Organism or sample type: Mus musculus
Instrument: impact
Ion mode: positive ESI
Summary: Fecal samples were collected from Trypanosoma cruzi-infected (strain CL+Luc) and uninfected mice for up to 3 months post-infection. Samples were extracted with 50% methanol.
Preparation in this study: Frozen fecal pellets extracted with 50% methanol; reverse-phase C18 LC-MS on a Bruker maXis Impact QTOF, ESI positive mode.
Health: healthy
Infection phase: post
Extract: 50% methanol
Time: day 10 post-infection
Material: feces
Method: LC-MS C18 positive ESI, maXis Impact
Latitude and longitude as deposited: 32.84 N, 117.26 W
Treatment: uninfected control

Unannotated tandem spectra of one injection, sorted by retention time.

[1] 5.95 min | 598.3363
S, >50%	162.0592 190.0535 208.0640 355.2653
M, 10-50%	146.0645 356.2684
W, <10%	147.0679 159.1229 163.0635 191.0570 209.0676 213.1693 245.1566 247.1749 319.2473 337.2525 357.2715 462.2681

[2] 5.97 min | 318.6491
S, >50%	222.0124 264.0203 282.0318
M, 10-50%	95.0914 105.0765 121.1049 145.1050 147.1211 192.0367 202.0200 204.0012 210.0478 220.0323 238.0427 240.0203 256.0499 283.0357 300.0423

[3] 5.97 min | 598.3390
S, >50%	146.0648 162.0594 190.0536 208.0648 355.2667
M, 10-50%	191.0571 209.0677 356.2693
W, <10%	145.1050 147.0680 147.1212 159.1183 163.0621 245.1564 337.2553 357.2756 373.2736 462.2715

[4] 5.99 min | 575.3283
S, >50%	271.1835 299.1790
M, 10-50%	158.1006 172.1197 229.1587 272.1867 300.1806 319.1871 412.2616
W, <10%	116.0754 124.1168 159.1034 206.1039 207.1097 320.1904 347.1811 348.1844 413.2644

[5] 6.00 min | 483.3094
S, >50%	483.3099
M, 10-50%	149.1008 335.1903 353.2027 460.2118 478.2173 481.2961
W, <10%	107.0909 145.1032 147.1221 189.0953 189.1328 199.9936 282.0353 317.1798 333.2414 336.1907 479.2213

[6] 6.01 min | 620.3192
S, >50%	230.0461 620.3199
M, 10-50%	231.0503 413.2698
W, <10%	165.0975 208.0635 217.0334 355.2651 414.2728 431.2787 441.3384 442.3405 443.3494 453.0666 540.0121 617.3629 618.3665 618.4281

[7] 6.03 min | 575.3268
S, >50%	271.1836 299.1799
M, 10-50%	151.0801 172.1197 206.1048 229.1586 272.1872 319.1885 347.1833 412.2628
W, <10%	116.0759 124.1177 158.0997 191.1114 217.0879 300.1804 320.1926 573.3433

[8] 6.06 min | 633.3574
S, >50%	633.3572
M, 10-50%	85.0339 130.0910 563.3757
W, <10%	95.0912 105.0745 121.1046 122.0315 135.1221 144.1073 147.1227 164.0421 171.1210 274.1126 411.2527 456.3123 472.3484 564.3776

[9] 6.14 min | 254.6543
S, >50%	95.0900 105.0751 130.0520 170.0820 177.0903 225.1361
M, 10-50%	81.0755 91.0601 93.0754 107.0903 109.1058 119.0908 147.1208 150.0672 178.0976 189.0452 203.0637 217.0791

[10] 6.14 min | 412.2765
S, >50%	357.2807
M, 10-50%	133.1070 135.1214 149.1372 161.1367 175.1519 247.1734 275.2021 358.2834 395.2290
W, <10%	107.0904 119.0899 121.1057 147.1200 163.1528 201.1671 215.1832 221.1590

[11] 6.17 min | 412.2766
S, >50%	357.2819
M, 10-50%	121.1063 133.1057 135.1223 147.1212 149.1380 161.1365 215.1834 358.2853 395.2250
W, <10%	107.0891 119.0902 175.1511 195.1414 221.1582 243.2158 247.1741 275.2014

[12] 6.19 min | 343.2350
S, >50%	95.0915 302.2185 325.2221 335.1936
M, 10-50%	81.0764 107.0902 109.1082 135.1220 161.1383 213.0825 217.0831 247.0867 261.2213 311.2269 316.2168 323.1914 325.7288 336.1949

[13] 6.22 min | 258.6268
S, >50%	136.9361 154.9465 172.9559 190.9671
M, 10-50%	91.0598 93.0746 95.0921 105.0746 107.0907 109.1058 118.9245 130.0526 137.0577 170.0819 177.0906 179.9762 225.1363 257.1073

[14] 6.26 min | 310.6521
S, >50%	238.0423 266.0374
M, 10-50%	145.1059 186.0277 202.0227 204.0387 220.0318 222.0480 230.0169 240.0586 248.0278 284.0444
W, <10%	105.0748 107.0905 147.1214 157.1071 159.1200 249.0281

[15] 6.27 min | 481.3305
S, >50%	306.2824
M, 10-50%	307.2852 481.3304
W, <10%	149.1016 184.0769 189.1330 308.2903 397.2723 437.2660 450.2657

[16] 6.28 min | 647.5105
S, >50%	279.2353
M, 10-50%	261.2245 280.2395 297.2460
W, <10%	95.0911 109.1057 123.1216 135.1216 137.1363 147.1212 149.1372 163.1519 179.1488 223.1731 243.2150 262.2283 298.2491 315.2583

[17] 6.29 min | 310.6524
S, >50%	248.0277 266.0374
M, 10-50%	145.1057 147.1218 159.1219 184.0110 186.0276 202.0221 204.0361 213.1671 220.0314 222.0481 230.0169 238.0425 240.0568 267.0400 284.0467
W, <10%	119.0893

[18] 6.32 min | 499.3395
S, >50%	497.3077 499.3395
M, 10-50%	461.2942 497.8052
W, <10%	121.1051 133.1054 195.0080 306.2805 333.2397 334.2462 355.2679 407.2819 433.2824 459.3539 461.7916 462.2911 479.3106 496.3539

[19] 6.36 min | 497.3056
S, >50%	497.3073
M, 10-50%	184.0781 195.0069 461.2932 461.7910 495.3084
W, <10%	103.0820 104.1114 121.1065 125.0038 131.0764 201.1009 230.1226 333.2444 357.2839 431.2472 462.2970 494.3180

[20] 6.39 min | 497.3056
S, >50%	497.3100
M, 10-50%	184.0771 195.0079 333.2397 457.2375 461.2944 479.3128 495.3107
W, <10%	104.1112 107.0902 121.1082 149.1000 161.1381 201.0988 449.2534 461.7940 481.3220 494.3478

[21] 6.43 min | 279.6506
S, >50%	104.1122 184.0768
M, 10-50%	86.1017 112.9952 125.0039 131.0056 136.9357 149.0175 154.9452 162.9505 172.9568 180.9628 190.9646 198.9688 210.9705 216.9828 228.9806
W, <10%	118.9249

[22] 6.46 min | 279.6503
S, >50%	104.1119 184.0776
M, 10-50%	86.1022 112.9955 125.0034 131.0057 136.9353 149.0178 154.9461 162.9500 172.9559 180.9612 190.9660 198.9709 216.9830 228.9831
W, <10%	139.0347 192.9614

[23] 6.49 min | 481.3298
S, >50%	306.2829 481.3301
M, 10-50%	307.2859 397.2716
W, <10%	113.0664 149.1006 149.1358 175.1536 184.0751 191.1117 315.2313 337.2785 411.3280 461.2778 463.3152 479.3015

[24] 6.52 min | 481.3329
S, >50%	306.2825 481.3317
M, 10-50%	149.1022 307.2852 397.2750 446.2887 479.2816 479.3166
W, <10%	107.0836 131.0778 147.1213 149.1368 184.0769 201.1659 230.1195 446.7926 461.2772 466.3040

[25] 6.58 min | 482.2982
S, >50%	308.2966
M, 10-50%	309.2995 482.2979
W, <10%	107.0894 131.0754 149.0993 163.1517 184.0772 189.1301 201.1013 230.1163 306.2804 307.2870 310.3039 369.1964 446.2901 446.7900 447.2934

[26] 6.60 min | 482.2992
S, >50%	308.2972
M, 10-50%	309.3011 482.3000
W, <10%	131.0760 149.0990 184.0778 189.1343 201.1016 230.1229 307.2851 310.3024 446.2898 446.7899

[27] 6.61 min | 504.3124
S, >50%	195.0072 504.3122
M, 10-50%	184.0777 468.2991 468.8049
W, <10%	104.1101 109.1048 125.0019 131.0754 133.1070 165.0976 230.1223 308.3024 369.1957 439.1992 469.3054 501.3589 502.3593

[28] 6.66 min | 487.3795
S, >50%	487.3764
M, 10-50%	484.3146 485.3149
W, <10%	109.1066 161.1370 419.1806 425.2280 437.1888 441.3421

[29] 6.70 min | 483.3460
S, >50%	483.3461
M, 10-50%	308.2972 481.3295
W, <10%	105.0782 215.1866 309.3015 335.1855 446.2893

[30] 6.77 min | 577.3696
S, >50%	131.0760 383.3335 541.3473 541.8473
M, 10-50%	97.0711 109.1049 132.0771 141.0231 159.0319 230.1195 257.1944 365.3280 369.3559 384.3371 401.3444 505.3216 542.3533 575.4011

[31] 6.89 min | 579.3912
S, >50%	141.0232 367.3391 385.3498
M, 10-50%	187.1521 241.1985 255.2140 259.2091 368.3424 386.3532
W, <10%	135.1219 147.1220 149.1372 159.0332 161.1368 179.1839 189.1682 203.1836 215.1834

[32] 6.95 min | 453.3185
S, >50%	453.3176
M, 10-50%	115.0415
W, <10%	107.0894 137.0624 147.1210 151.0829 165.0947 173.1377 317.2488 337.2098 355.2198 361.2707 451.2754 451.3500

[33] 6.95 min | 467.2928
S, >50%	467.2925
M, 10-50%	149.1023 189.1312 465.3017
W, <10%	203.1473 292.2997 293.3077 310.3144 447.2951

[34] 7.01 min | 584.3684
S, >50%	584.3664
M, 10-50%	131.0751 548.3556 548.8627
W, <10%	103.0801 117.0987 123.1225 141.0235 194.1128 201.0998 230.1212 259.1435 279.2345 369.3488 370.3522 549.3604 549.8686 581.4461

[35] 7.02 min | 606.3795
S, >50%	606.3806
M, 10-50%	131.0740 199.0253 570.3679 570.8676
W, <10%	103.0805 117.0956 132.0764 142.9452 200.0311 217.0336 259.1419 337.2357 427.3531 539.2711 571.3786 603.3842 604.3879

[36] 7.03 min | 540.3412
S, >50%	540.3401
M, 10-50%	131.0755 504.3293 504.8316
W, <10%	103.0819 109.1041 117.0968 132.0771 161.1373 195.1430 201.1029 230.1202 242.2889 259.1443 501.2980 505.3317 505.8370 522.3336

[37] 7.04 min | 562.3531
S, >50%	562.3527
M, 10-50%	131.0752 526.3428 526.8493
W, <10%	103.0793 121.1095 159.0365 175.1376 187.1541 201.1002 203.1825 230.1224 241.1991 288.1609 367.3394 369.3416 385.3457 527.3439

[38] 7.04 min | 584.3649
S, >50%	584.3662
M, 10-50%	548.3563 548.8575
W, <10%	107.0897 117.0962 131.0746 133.0918 141.0254 175.1374 181.0874 230.1194 233.1837 368.3452 369.3419 387.3597 549.3553 549.8568 581.4351

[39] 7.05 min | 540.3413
S, >50%	540.3392
M, 10-50%	131.0747 504.3259 504.8305
W, <10%	81.0363 103.0797 160.0606 163.1062 175.1360 201.0972 259.1385 327.1826 385.2180 429.2913 443.2791 477.2680 505.3305

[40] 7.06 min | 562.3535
S, >50%	562.3521
M, 10-50%	131.0756 526.3419
W, <10%	103.0835 117.0977 175.1408 187.1517 201.1015 201.1658 241.1961 255.2181 259.2083 271.2455 367.3381 385.3476 391.3196 526.8449 527.3475

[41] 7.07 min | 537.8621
S, >50%	504.3290
M, 10-50%	103.0795 117.0944 131.0750 175.1379 201.1003 230.1191 361.1903 504.8300 505.3351 536.3029
W, <10%	115.0780 288.1652 359.2967 511.3376

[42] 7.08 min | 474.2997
S, >50%	474.2995
M, 10-50%	438.2896 438.7906
W, <10%	109.1067 131.0739 145.0746 152.0401 161.1373 165.0952 173.0853 174.0962 194.1101 201.0976 201.1698 228.0155 230.1219 331.2104 439.2893

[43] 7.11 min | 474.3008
S, >50%	474.3015
M, 10-50%	438.2902 438.7904
W, <10%	103.0814 105.0721 131.0748 165.0951 169.0700 174.0959 181.0846 194.1111 201.0984 230.1192 259.1398 261.1598 289.1306 439.2472 439.2952

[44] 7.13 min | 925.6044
S, >50%	922.0087 925.6076
M, 10-50%	923.0131
W, <10%	131.0757 132.0774 677.9852 789.9806 853.5831 924.0129

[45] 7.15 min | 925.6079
S, >50%	922.0107 925.6080
M, 10-50%	923.0149
W, <10%	131.0762 677.9781 789.9935 853.5849 921.8864 924.0201

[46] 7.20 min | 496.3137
S, >50%	496.3141
W, <10%	95.0912 98.9883 117.0922 131.0740 155.0133 165.0902 175.1432 184.0806 389.2185 447.2983 467.3108 467.8089 468.3094

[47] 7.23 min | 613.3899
S, >50%	613.3894
M, 10-50%	131.0753 577.3807 577.8782
W, <10%	103.0809 132.0769 142.9437 175.1367 177.0995 189.1163 201.0999 259.1416 279.2431 441.3422 577.3193 578.3833 578.8878 610.3737

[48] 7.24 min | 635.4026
S, >50%	635.4025
M, 10-50%	131.0755 339.2224 357.2358 599.3926 599.8920
W, <10%	103.0819 117.0970 189.1178 230.1215 259.1445 353.2028 354.2011 363.2069 375.2448 600.3923 632.4603 633.4006

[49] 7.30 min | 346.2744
S, >50%	346.2738
M, 10-50%	151.0795
W, <10%	162.9951 179.1468 191.1129 243.1032

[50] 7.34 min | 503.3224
S, >50%	503.3227
M, 10-50%	467.3121 467.8140 468.3184
W, <10%	103.0821 131.0780 151.0791 175.1367 181.0856 230.1217 259.1464 389.2513 443.2633 461.2727 500.3766 501.3485

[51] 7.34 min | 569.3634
S, >50%	569.3618
W, <10%	87.0501 103.0459 117.0977 131.0728 142.9428 175.1371 303.1462 361.1883 389.2525 419.2293 477.2733 533.3513 533.8528 535.3083 540.3573 540.8582 541.3609

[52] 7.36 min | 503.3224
S, >50%	503.3216
M, 10-50%	467.3127 467.8124 468.3154
W, <10%	103.0774 122.0323 131.0764 181.0823 194.1088 201.0962 230.1205 389.2570 444.3480 461.2750 468.8143 500.3749 501.3229

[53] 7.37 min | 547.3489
S, >50%	547.3484
W, <10%	103.0442 117.0969 184.0773 236.0770 255.1582 317.1625 341.3178 375.2025 389.2549 433.2431 487.2848 491.2802 505.3220 508.3447 511.3398 518.3462 523.3312

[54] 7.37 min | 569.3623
S, >50%	569.3615
W, <10%	103.0436 117.0939 131.0747 142.9429 175.1358 180.0778 313.1983 361.1837 419.2255 431.7816 477.2679 533.3535 533.8557 534.3514 535.3118 540.3591 540.8668

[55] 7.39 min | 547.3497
S, >50%	547.3480
W, <10%	99.0865 103.0456 104.1115 117.0975 184.0787 236.0795 375.2063 389.2525 433.2387 487.2845 488.2798 491.2832 511.3406 511.8475 518.3427 541.3424 545.3741

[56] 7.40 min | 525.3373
S, >50%	184.0772 525.3347
M, 10-50%	104.1123
W, <10%	86.1017 117.0965 125.0042 175.1363 185.0789 258.1144 341.3060 353.3136 455.3354 489.3268 496.3355 496.8364 505.3044 506.3625 523.3126

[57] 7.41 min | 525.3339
S, >50%	525.3348
M, 10-50%	104.1124 184.0772
W, <10%	86.1033 117.0944 125.0050 175.1395 185.0796 331.1721 341.3111 447.2628 455.3325 489.3250 490.3288 496.3363 496.8313 497.3339 506.3055

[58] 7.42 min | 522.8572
S, >50%	184.0769
M, 10-50%	86.1031 104.1125 341.3082 496.3320
W, <10%	81.0378 117.0965 125.0036 131.0761 157.1237 175.1382 185.0801 331.1770 389.2155 455.3294 489.3241 489.8267 505.2923

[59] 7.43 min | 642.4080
S, >50%	642.4099
M, 10-50%	131.0750 165.0953 469.3649 470.3660 606.3986 606.9004
W, <10%	103.0812 117.0967 132.0779 166.0992 199.0257 230.1212 465.3755 607.4036 607.9022 627.3839 639.3865

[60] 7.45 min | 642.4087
S, >50%	165.0958 469.3660 642.4080
M, 10-50%	131.0755 470.3697 606.3980 606.8995
W, <10%	103.0805 132.0766 141.0233 166.0985 189.1151 199.0234 429.3740 465.3759 468.3602 607.4031 627.3960

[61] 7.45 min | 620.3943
S, >50%	620.3953
M, 10-50%	131.0749 584.3820 584.8850
W, <10%	103.0820 115.0805 132.0798 165.0949 230.1187 313.2051 327.1826 353.2007 371.2133 540.0022 585.3864 585.8979 603.3920 617.3966

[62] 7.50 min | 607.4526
S, >50%	165.0951 607.4543
M, 10-50%	337.2364 605.3749
W, <10%	109.1037 117.0964 131.0767 141.0231 166.0997 175.1340 293.2119 294.2167 306.0742 338.2385 569.3640 569.8602 605.4277 605.8703

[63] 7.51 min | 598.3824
S, >50%	598.3805
M, 10-50%	562.3707
W, <10%	103.0815 117.0967 131.0747 175.1388 259.1422 279.2359 337.2557 403.3636 404.3622 457.3295 562.8721 563.3763 569.3752 569.8690 595.4368 596.2883

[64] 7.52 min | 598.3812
S, >50%	598.3804
W, <10%	103.0463 117.0961 131.0741 157.1066 175.1354 233.1781 279.2365 361.1850 462.2701 535.3100 562.3708 562.8696 563.3735 569.8795 593.3565 595.2856 596.2960

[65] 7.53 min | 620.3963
S, >50%	620.3940
W, <10%	87.0501 103.0438 117.0951 131.0738 157.1084 165.0965 175.1354 353.2003 371.2108 405.2107 521.3035 579.3386 584.3828 584.8868 585.3873 591.3964 591.8956

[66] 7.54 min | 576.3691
S, >50%	576.3674
W, <10%	117.0978 131.0743 157.1238 175.1361 233.1797 313.2019 433.2395 540.3584 540.8599 541.3562 547.3643 547.8745 555.4456 573.3715 574.3679

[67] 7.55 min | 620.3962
S, >50%	620.3944
W, <10%	103.0448 117.0965 165.0945 175.1360 233.1787 331.2122 347.1693 405.2120 463.2565 521.2964 540.0090 579.3322 584.3862 584.8812 591.3917 591.8922 617.3994

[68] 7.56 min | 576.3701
S, >50%	576.3685
W, <10%	87.0487 103.0453 117.0961 131.0741 157.1061 175.1369 276.0660 317.1594 389.2524 433.2424 540.3612 540.8600 541.3679 547.3680 548.3766 549.3275 574.3763

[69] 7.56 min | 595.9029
S, >50%	117.0959 525.3422
M, 10-50%	115.0811 131.0744 147.0692 157.1256 175.1364 205.1102 303.1462 361.1870 389.2602 419.2272 535.3118 562.3663 569.3809 569.8865 592.9026 593.3516

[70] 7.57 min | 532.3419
S, >50%	532.3442
M, 10-50%	496.3310 496.8346 497.3369
W, <10%	117.0966 131.0759 175.1351 186.1318 201.1001 389.2544 403.2366 443.2649 497.8434 505.3325 519.3200 529.3513

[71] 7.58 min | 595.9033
S, >50%	103.0444 117.0950 157.1096 255.1607 361.1859 419.2288 525.3375 562.3672 569.3747 592.8899 593.3544
M, 10-50%	115.0789 151.0776 175.1387 313.2026 389.2518 462.2696 477.2722

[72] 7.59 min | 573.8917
S, >50%	103.0444 117.0961 175.1360 276.0682 547.3683
M, 10-50%	131.0740 133.0667 144.0161 157.1042 157.1260 375.2089 389.2530 433.2397 447.2997 491.2874 492.2785 540.3613 547.8738

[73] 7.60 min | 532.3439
S, >50%	532.3423
M, 10-50%	496.3310 496.8335
W, <10%	103.0812 117.0931 131.0754 175.1398 223.1331 403.2313 496.2561 497.3324 529.3430 529.3781

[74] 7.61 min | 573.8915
S, >50%	87.0512 103.0462 117.0964 276.0688 433.2440 491.2836 547.3641 547.8731
M, 10-50%	161.0859 175.1369 277.2230 313.2002 331.2157 371.2512 375.1990 549.3212 570.8928 571.4407
